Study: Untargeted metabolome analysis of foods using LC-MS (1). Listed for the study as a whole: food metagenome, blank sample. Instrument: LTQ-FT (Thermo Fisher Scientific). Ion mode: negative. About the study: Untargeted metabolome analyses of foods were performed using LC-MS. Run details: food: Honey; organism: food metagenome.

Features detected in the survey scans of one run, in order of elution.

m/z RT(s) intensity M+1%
369.225 5525 1.0e5 19
395.240 5667 5.4e4 18
383.240 5762 3.9e5 18
339.251 5764 6.6e4 15
295.262 5764 6.5e4 15
271.226 5862 5.4e4 12
265.146 5936 5.6e4 -
265.146 5966 8.3e4 10
315.252 6107 7.8e4 15
649.387 6139 5.7e4 29
707.522 6152 5.2e4 34
299.257 6155 1.3e5 17
479.318 6155 5.5e4 23
453.267 6198 7.2e4 -
551.374 6235 1.6e5 31
541.345 6235 7.9e4 28
336.856 6318 1.7e5 5
